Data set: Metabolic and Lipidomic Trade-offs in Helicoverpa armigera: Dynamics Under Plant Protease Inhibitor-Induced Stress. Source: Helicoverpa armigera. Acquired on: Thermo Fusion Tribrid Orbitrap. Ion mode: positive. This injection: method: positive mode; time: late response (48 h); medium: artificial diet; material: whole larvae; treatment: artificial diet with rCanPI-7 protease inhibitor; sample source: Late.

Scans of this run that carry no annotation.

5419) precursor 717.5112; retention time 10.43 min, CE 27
184.0721 1000
574.4874 44
576.4936 185

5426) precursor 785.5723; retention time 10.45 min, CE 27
184.0724 1000
185.0753 354
186.0764 248

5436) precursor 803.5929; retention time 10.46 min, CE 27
86.0959 49
146.9807 65
184.0721 1000
185.0756 105
620.4690 52
621.4812 65

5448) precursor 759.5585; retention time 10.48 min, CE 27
86.0959 43
184.0721 1000
185.0755 360
186.0764 251

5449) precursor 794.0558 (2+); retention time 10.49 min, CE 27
86.0960 57
146.9808 109
184.0721 1000
599.4991 41
621.4813 279
622.4844 101
745.4730 167
746.4763 62
782.5644 92
804.5462 194
805.5496 85

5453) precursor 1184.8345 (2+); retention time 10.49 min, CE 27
86.0960 65
146.9807 99
184.0720 1000
599.4987 44
621.4810 293
622.4847 78
745.4727 213
746.4758 57
782.5641 197
783.5684 65
804.5458 361
805.5491 110

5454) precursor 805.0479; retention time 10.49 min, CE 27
86.0960 153
146.9808 602
465.2345 50
599.4993 204
600.5031 40
621.4811 1000
622.4844 207
745.4728 253
746.4763 60

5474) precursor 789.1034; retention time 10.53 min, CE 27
166.1226 69
184.0721 1000
185.0757 344
186.0764 639
187.0797 119
188.0802 81
407.1622 89
407.1939 67
502.3242 89
520.7302 70
575.5007 111
599.5018 102
602.5198 103
603.5208 177

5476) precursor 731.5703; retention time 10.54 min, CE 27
184.0721 1000

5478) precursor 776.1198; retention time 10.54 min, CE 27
80.9546 72
86.0593 100
184.0722 1000
207.1929 73
331.2394 76
407.0630 97
407.0965 105
566.1221 78
644.8178 86
716.9719 88

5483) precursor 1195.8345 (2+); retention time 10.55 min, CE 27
86.0959 135
146.9809 245
173.5045 54
599.4988 103
621.4809 916
622.4846 202
745.4725 629
746.4755 197
804.5457 1000
805.5494 313

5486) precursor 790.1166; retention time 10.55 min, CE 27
89.0593 92
135.9902 65
148.8286 90
148.8402 125
148.8507 120
148.8842 72
184.0721 656
249.7235 92
250.1242 75
601.5145 1000

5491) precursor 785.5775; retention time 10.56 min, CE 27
184.0723 1000
185.0754 342
186.0764 246

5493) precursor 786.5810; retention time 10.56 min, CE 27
86.0960 50
184.0721 1000
185.0756 442
186.0764 438
187.0798 102
601.5151 62

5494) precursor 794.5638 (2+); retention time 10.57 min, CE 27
86.0960 61
146.9808 112
184.0721 1000
185.0756 81
621.4814 180
622.4846 171
745.4730 97
746.4764 111
782.5645 57
783.5675 67
804.5461 116
805.5497 151

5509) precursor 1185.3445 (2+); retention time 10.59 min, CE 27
86.0960 75
146.9808 119
184.0721 1000
185.0755 57
621.4813 251
622.4846 141
745.4730 179
746.4763 103
782.5643 145
783.5668 107
804.5460 280
805.5495 191

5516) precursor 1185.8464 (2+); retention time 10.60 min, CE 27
86.0960 64
146.9808 109
184.0720 1000
185.0755 89
621.4810 201
622.4844 150
623.4875 47
745.4731 139
746.4761 125
782.5644 97
783.5674 111
804.5461 215
805.5493 204
806.5532 68

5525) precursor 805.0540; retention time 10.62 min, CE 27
86.0960 153
146.9809 604
465.2346 47
599.4996 200
600.5035 40
621.4814 1000
622.4847 206
745.4731 258
746.4766 58

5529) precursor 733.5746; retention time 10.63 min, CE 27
184.0720 1000
185.0755 273
186.0763 107

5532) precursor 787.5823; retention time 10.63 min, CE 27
86.0960 50
184.0720 1000
185.0756 487
186.0763 593
187.0799 184
188.0806 49
601.5158 45
602.5176 195

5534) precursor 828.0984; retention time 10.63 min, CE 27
89.0592 43
133.0851 42
184.0720 1000
185.0755 111
199.1678 46
227.1989 461
228.2023 50
255.2299 262
283.2606 47
783.5695 56

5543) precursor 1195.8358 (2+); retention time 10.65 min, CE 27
563.2236 1000
564.2271 740
619.2860 532
620.2892 492
621.4812 768
675.3477 494
676.3516 578
729.2858 726
730.2890 893
731.4106 522
732.4138 731
745.4729 539
786.3513 433
804.5458 869

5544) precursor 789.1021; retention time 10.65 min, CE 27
184.0720 1000
185.0753 204
186.0766 432
187.0797 186
406.2033 62
406.2391 66
406.2707 79
406.3246 73
575.4971 70
599.5021 73
602.5150 84
603.5238 184
674.7865 64
736.5306 60

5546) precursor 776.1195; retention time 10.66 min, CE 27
89.0590 74
146.9807 76
184.0719 1000
237.7723 52
370.1146 59
392.7719 60
407.2382 74
567.6769 67
575.4965 70
590.5174 76
622.7426 57
680.2648 62

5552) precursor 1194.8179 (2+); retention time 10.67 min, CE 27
219.1728 94
563.2236 1000
619.2859 592
675.3481 643
711.2753 54
729.2856 903
731.4105 721
785.3480 398
787.4725 199
804.5466 60
841.4102 176
843.5347 160
897.4719 50
899.5970 155

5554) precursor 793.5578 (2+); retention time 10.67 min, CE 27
86.0960 52
146.9808 103
184.0721 1000
599.4997 50
621.4812 307
622.4849 46
745.4728 184
782.5645 105
804.5462 240
805.5490 43

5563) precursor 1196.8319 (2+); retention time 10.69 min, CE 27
563.2236 721
564.2270 1000
565.2299 478
620.2892 626
621.2921 364
676.3516 691
677.3546 482
730.2891 857
731.2924 699
732.4139 748
733.4166 599
786.3516 421
804.5460 363
805.5493 405

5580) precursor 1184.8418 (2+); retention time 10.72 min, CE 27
86.0959 68
146.9808 87
184.0720 1000
621.4811 279
622.4838 78
745.4728 225
746.4755 75
782.5641 193
783.5671 65
804.5460 354
805.5489 133

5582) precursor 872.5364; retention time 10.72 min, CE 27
86.0960 105
146.9808 334
227.1991 60
599.4995 180
621.4810 1000
745.4726 440
804.5460 498

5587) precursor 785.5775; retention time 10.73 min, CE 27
184.0723 1000
185.0754 344
186.0764 247
